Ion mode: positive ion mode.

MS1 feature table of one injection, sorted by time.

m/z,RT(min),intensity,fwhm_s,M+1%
139.030,2.38,1.3e1,3,-
141.055,2.38,6.1e0,4,-
114.975,2.38,1.8e1,5,-
130.004,2.38,1.2e1,5,-
145.934,2.40,2.1e1,5,-
162.023,2.40,8.1e0,7,-
179.048,2.41,1.8e1,5,-
145.929,2.41,1.8e1,8,-
143.968,2.41,7.1e0,6,-
139.978,2.42,9.1e0,5,-
182.980,2.42,8.9e0,5,-
535.122,2.43,8.1e0,4,-
110.015,2.43,7.1e0,5,-
100.507,2.44,9.0e0,15,-
102.092,2.44,5.9e0,6,-
247.125,2.46,3.1e1,5,-
111.020,2.46,2.1e1,11,-
112.016,2.47,8.1e0,5,-
158.003,2.49,2.5e1,4,-
114.971,2.49,1.5e1,4,-
142.965,2.49,8.8e0,6,-
117.934,2.50,1.0e1,4,-
112.960,2.51,1.6e1,11,-
143.958,2.51,1.0e1,4,-
130.009,2.54,1.6e1,5,-
318.166,2.54,1.2e1,3,-
103.055,2.55,3.2e1,3,-
131.050,2.56,3.8e1,3,-
338.104,2.56,3.1e1,3,-
258.884,2.57,6.1e0,5,-
114.969,2.60,1.6e1,17,-
100.508,2.60,8.1e0,4,-
434.157,2.61,4.9e1,2,-
171.993,2.61,1.1e1,5,-
110.017,2.61,1.0e1,4,-
368.099,2.62,4.5e1,2,-
338.103,2.62,2.9e1,4,-
154.999,2.62,7.9e0,6,-
186.955,2.63,3.3e1,17,-
114.972,2.63,1.4e1,4,-
141.960,2.66,4.8e1,14,-
369.997,2.66,3.2e1,3,-
159.969,2.66,9.1e0,6,-
137.027,2.66,1.1e1,4,-
155.035,2.66,9.1e0,5,-
132.103,2.67,9.1e0,3,-
111.022,2.68,1.9e1,5,-
123.039,2.69,1.4e1,3,-
115.964,2.69,1.1e1,4,-
117.934,2.70,7.1e0,2,-
422.166,2.71,2.3e1,6,-
441.144,2.71,2.0e1,3,-
193.932,2.72,9.1e0,7,-
102.016,2.73,1.2e1,11,-
143.958,2.74,1.0e1,6,-
111.018,2.75,2.5e1,18,-
130.006,2.76,1.6e1,8,-
360.203,2.76,1.2e1,4,-
126.960,2.76,9.1e0,8,-
130.012,2.77,1.4e1,4,-
246.145,2.77,1.4e1,4,-
115.966,2.77,1.4e1,9,-
156.968,2.77,9.7e0,4,-
139.025,2.77,9.0e0,5,-
102.093,2.77,8.1e0,7,-
182.972,2.78,1.5e1,4,-
117.930,2.79,1.2e1,3,-
159.965,2.80,9.0e0,4,-
139.978,2.81,8.7e0,5,-
236.943,2.82,9.1e0,7,-
111.017,2.82,2.3e1,7,-
241.885,2.82,7.1e0,3,-
208.953,2.84,7.6e0,3,-
233.152,2.86,4.4e1,3,-
132.105,2.87,1.7e1,3,-
102.014,2.88,1.3e1,5,-
182.972,2.88,9.1e0,4,-
116.978,2.89,6.6e0,3,-
130.007,2.92,1.6e1,3,-
360.217,2.92,1.4e1,4,-
229.151,2.93,1.9e1,5,-
102.010,2.93,9.7e0,6,-
319.137,2.93,4.1e1,2,-
171.994,2.93,1.1e1,9,-
102.091,2.94,7.3e0,7,-
139.024,2.95,7.1e0,4,-
110.017,2.96,9.1e0,6,-
186.952,2.97,3.5e1,7,-
100.506,2.97,8.9e0,9,-
158.003,2.99,3.3e1,32,-
158.001,3.01,3.3e1,4,-
112.018,3.02,8.2e0,7,-
128.952,3.04,5.0e1,27,-
110.013,3.04,9.3e0,4,-
145.931,3.04,2.2e1,8,-
102.013,3.04,1.0e1,3,-
184.974,3.04,5.8e0,5,-
198.003,3.07,1.2e1,4,-
143.962,3.09,1.0e1,4,-
102.094,3.09,6.1e0,6,-
229.155,3.10,4.7e1,5,-
227.173,3.11,7.1e0,5,-
115.966,3.12,1.6e1,7,-
111.987,3.12,1.3e1,6,-
117.935,3.12,1.2e1,6,-
111.021,3.14,2.8e1,7,-
116.072,3.14,1.4e1,3,-
102.015,3.14,1.0e1,4,-
114.972,3.15,1.7e1,8,-
156.965,3.15,7.4e0,4,-
186.957,3.16,3.5e1,19,-
111.019,3.17,3.2e1,14,-
115.961,3.18,1.6e1,3,-
159.965,3.18,1.3e1,6,-
110.016,3.19,1.2e1,7,-
114.967,3.20,1.0e1,6,-
146.059,3.20,2.1e1,3,-
209.092,3.20,1.5e1,3,-
130.063,3.20,1.5e1,3,-
169.974,3.20,1.2e1,5,-
249.071,3.23,1.4e1,3,-
139.023,3.24,8.7e0,6,-
130.006,3.24,8.1e0,4,-
102.093,3.24,6.1e0,6,-
110.016,3.25,8.1e0,3,-
419.259,3.26,5.6e0,5,-
241.881,3.26,9.1e0,4,-
332.182,3.28,6.1e0,3,-
158.004,3.29,3.2e1,5,-
128.953,3.30,4.8e1,11,-
420.143,3.31,1.6e1,4,-
169.979,3.31,1.4e1,6,-
171.068,3.32,1.5e1,3,-
114.969,3.32,1.4e1,3,-
171.990,3.32,9.1e0,7,-
143.963,3.32,6.9e0,4,-
127.035,3.32,6.1e0,4,-
513.052,3.34,1.3e1,3,-
115.965,3.35,1.3e1,9,-
757.202,3.36,2.4e1,3,-
149.946,3.37,7.1e0,4,-
128.951,3.38,4.5e1,4,-
157.999,3.38,2.1e1,5,-
303.877,3.39,8.1e0,6,-
111.021,3.40,2.8e1,5,-
600.165,3.40,8.8e0,3,-
743.195,3.41,1.0e1,4,-
259.111,3.42,9.1e0,4,-
182.985,3.42,6.8e0,2,-
184.981,3.44,5.9e0,5,-
117.935,3.45,1.1e1,16,-
100.509,3.45,1.0e1,5,-
147.045,3.47,2.0e1,3,-
110.018,3.47,1.1e1,12,-
143.039,3.47,8.1e0,4,-
116.975,3.47,7.1e0,3,-
171.994,3.48,1.2e1,4,-
130.007,3.48,1.4e1,7,-
154.992,3.48,1.3e1,4,-
139.022,3.48,8.6e0,3,-
111.018,3.50,2.9e1,8,-
112.015,3.50,1.7e1,18,-
158.003,3.51,3.6e1,6,-
611.154,3.52,4.4e1,3,27
102.013,3.52,1.4e1,4,-
126.951,3.53,7.1e0,2,-
131.978,3.55,6.1e0,5,-
163.093,3.56,2.3e1,2,-
127.078,3.56,2.3e1,3,-
111.022,3.57,3.1e1,3,-
743.183,3.57,2.5e1,3,-
100.509,3.57,8.1e0,3,-
112.959,3.58,1.6e1,7,-
111.979,3.58,1.4e1,5,-
115.961,3.58,9.1e0,6,-
111.518,3.58,8.1e0,3,-
634.054,3.61,4.2e1,4,59
629.122,3.61,1.0e1,4,-
608.599,3.62,2.9e1,3,-
338.547,3.62,2.0e1,2,-
675.081,3.62,1.2e1,2,-
114.965,3.63,8.1e0,5,-
439.200,3.64,1.9e1,3,-
149.022,3.64,6.1e0,7,-
112.016,3.65,1.0e1,2,-
139.973,3.65,6.8e0,4,-
457.117,3.67,1.2e1,4,-
112.954,3.67,1.1e1,5,-
171.988,3.67,9.1e0,5,-
102.016,3.68,1.6e1,4,-
100.508,3.68,9.1e0,12,-
467.118,3.69,3.9e1,4,-
129.037,3.70,7.1e0,2,-
147.041,3.70,1.7e1,3,-
102.011,3.72,1.7e1,3,-
143.963,3.72,7.9e0,4,-
221.066,3.73,6.1e0,5,-
128.950,3.74,3.9e1,3,-
186.955,3.74,3.1e1,15,-
111.018,3.75,3.6e1,13,-
